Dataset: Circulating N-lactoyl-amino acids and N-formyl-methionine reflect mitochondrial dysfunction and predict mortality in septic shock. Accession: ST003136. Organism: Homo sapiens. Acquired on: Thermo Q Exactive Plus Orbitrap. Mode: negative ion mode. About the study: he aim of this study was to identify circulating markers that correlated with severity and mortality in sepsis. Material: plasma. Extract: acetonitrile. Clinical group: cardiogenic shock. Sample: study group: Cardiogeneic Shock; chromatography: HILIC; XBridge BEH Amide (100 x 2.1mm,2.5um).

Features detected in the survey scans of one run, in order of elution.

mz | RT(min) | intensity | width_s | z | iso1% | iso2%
162.839 | 4.22 | 7.5e4 | 8 | - | - | -
136.041 | 4.22 | 6.2e4 | 5 | - | - | -
220.044 | 4.22 | 6.2e4 | 6 | - | - | -
209.934 | 4.22 | 5.6e4 | 8 | - | - | -
191.108 | 4.22 | 5.0e4 | 19 | - | - | -
76.959 | 4.22 | 4.0e4 | 27 | - | - | -
234.080 | 4.22 | 2.6e4 | 7 | - | - | -
75.009 | 4.24 | 8.3e5 | 13 | - | - | -
133.051 | 4.24 | 8.3e5 | 7 | - | - | -
223.097 | 4.24 | 3.9e5 | 6 | - | - | -
116.072 | 4.24 | 2.9e5 | 5 | - | - | -
190.072 | 4.24 | 2.7e5 | 5 | - | - | -
186.077 | 4.24 | 2.5e5 | 6 | - | - | -
173.057 | 4.24 | 1.2e5 | 5 | - | - | -
245.111 | 4.24 | 9.1e4 | 5 | - | - | -
250.982 | 4.24 | 8.2e4 | 6 | - | - | -
229.048 | 4.24 | 7.9e4 | 7 | - | - | -
252.083 | 4.24 | 7.9e4 | 6 | - | - | -
117.929 | 4.24 | 7.1e4 | 29 | - | - | -
90.205 | 4.24 | 6.7e4 | 6 | - | - | -
173.082 | 4.24 | 5.5e4 | 7 | - | - | -
212.090 | 4.26 | 5.5e5 | 7 | 1 | 12 | -
131.084 | 4.26 | 4.1e5 | 7 | - | - | -
158.082 | 4.26 | 3.2e5 | 8 | - | - | -
215.073 | 4.26 | 2.0e5 | 4 | - | - | -
170.080 | 4.26 | 1.7e5 | 6 | - | - | -
306.049 | 4.26 | 1.1e5 | 7 | - | - | -
226.075 | 4.26 | 8.4e4 | 5 | - | - | -
182.049 | 4.26 | 7.7e4 | 5 | - | - | -
228.064 | 4.26 | 6.9e4 | 6 | - | - | -
136.863 | 4.26 | 6.4e4 | 8 | - | - | -
110.036 | 4.26 | 4.6e4 | 46 | - | - | -
122.036 | 4.26 | 3.6e4 | 17 | - | - | -
123.020 | 4.26 | 3.5e4 | 32 | - | - | -
76.970 | 4.26 | 3.0e4 | 14 | - | - | -
126.905 | 4.28 | 4.9e5 | 7 | - | - | -
838.843 | 4.28 | 3.3e5 | 6 | 1 | 18 | -
233.078 | 4.28 | 2.8e5 | 7 | - | - | -
833.806 | 4.28 | 2.2e5 | 6 | - | - | -
143.046 | 4.28 | 1.9e5 | 7 | - | - | -
